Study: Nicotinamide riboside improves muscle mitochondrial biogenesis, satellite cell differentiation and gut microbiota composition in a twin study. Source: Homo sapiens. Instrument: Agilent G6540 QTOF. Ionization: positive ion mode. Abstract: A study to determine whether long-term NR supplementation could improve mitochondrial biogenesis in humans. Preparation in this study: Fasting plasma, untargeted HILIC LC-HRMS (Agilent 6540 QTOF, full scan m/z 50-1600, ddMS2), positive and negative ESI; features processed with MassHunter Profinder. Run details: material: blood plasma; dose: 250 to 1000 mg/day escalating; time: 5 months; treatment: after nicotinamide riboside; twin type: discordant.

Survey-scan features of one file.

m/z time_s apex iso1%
453.397 316 5.6e2 -
284.908 316 4.4e2 -
413.266 317 2.0e3 -
295.211 317 6.9e2 -
115.085 317 4.5e2 -
425.368 317 6.5e2 -
309.227 317 5.2e2 -
378.326 317 5.2e2 -
173.129 318 1.1e3 -
384.346 318 5.4e2 -
266.174 318 8.7e2 -
571.462 318 6.8e2 -
243.288 318 5.1e2 -
213.196 318 4.4e2 -
360.125 318 4.4e2 -
615.482 319 4.0e2 -
501.199 320 2.1e3 27
416.146 320 1.4e3 -
79.990 320 8.4e2 -
528.194 320 6.2e2 -
288.090 320 6.1e2 -
123.044 320 1.8e3 -
599.235 320 1.1e3 33
119.049 320 9.1e2 -
265.117 320 6.0e2 -
446.134 320 5.6e2 -
474.183 320 5.5e2 -
416.149 321 1.1e3 -
457.162 321 6.5e2 -
199.128 321 9.1e2 -
245.152 321 5.1e2 -
157.169 321 3.9e2 -
356.076 321 3.8e2 -
359.125 322 2.0e3 -
132.102 322 1.5e3 -
211.069 322 9.5e2 -
527.429 322 5.8e2 -
266.222 322 5.6e2 -
407.330 322 4.4e2 -
251.152 322 4.1e2 -
244.079 323 7.6e2 -
141.066 323 6.9e2 -
172.108 323 5.3e2 -
315.088 323 5.0e2 -
224.096 324 5.7e2 -
334.138 324 5.3e2 -
163.059 324 5.1e2 -
145.985 324 4.5e2 -
105.042 324 1.4e3 -
406.329 324 1.1e3 -
82.944 324 6.9e2 -
395.355 324 6.4e2 -
288.086 324 5.0e2 -
453.399 324 4.4e2 -
644.496 324 4.0e2 -
143.081 325 5.5e2 -
196.125 325 5.2e2 -
65.019 325 4.6e2 -
413.084 326 1.5e3 -
222.113 326 9.5e2 -
376.300 326 9.5e2 -
265.023 326 6.3e2 -
330.098 326 6.0e2 -
316.323 326 5.3e2 -
358.309 326 5.0e2 -
229.198 326 4.2e2 -
241.130 326 1.5e3 -
138.058 326 8.0e2 -
377.325 326 7.2e2 -
686.437 326 6.6e2 -
141.101 326 5.1e2 -
221.027 327 2.1e3 -
414.269 327 7.2e2 -
289.072 327 6.0e2 -
265.114 327 5.5e2 -
167.013 327 3.9e2 -
163.060 328 9.2e2 -
188.103 328 7.7e2 -
288.090 328 4.6e2 -
57.033 328 4.0e2 -
312.363 328 4.8e2 -
408.311 328 4.3e2 -
152.071 329 1.0e3 -
225.133 329 6.9e2 -
212.175 329 5.7e2 -
412.087 329 4.2e2 -
156.114 329 5.5e2 -
171.185 329 5.1e2 -
128.081 329 4.3e2 -
125.986 329 4.2e2 -
401.135 329 4.1e2 -
569.378 329 3.9e2 -
195.074 330 1.5e3 -
145.097 330 7.5e2 -
360.124 330 5.7e2 -
388.355 330 5.0e2 -
378.322 330 4.8e2 -
685.435 331 1.0e3 -
367.142 331 9.6e2 -
227.174 331 7.7e2 -
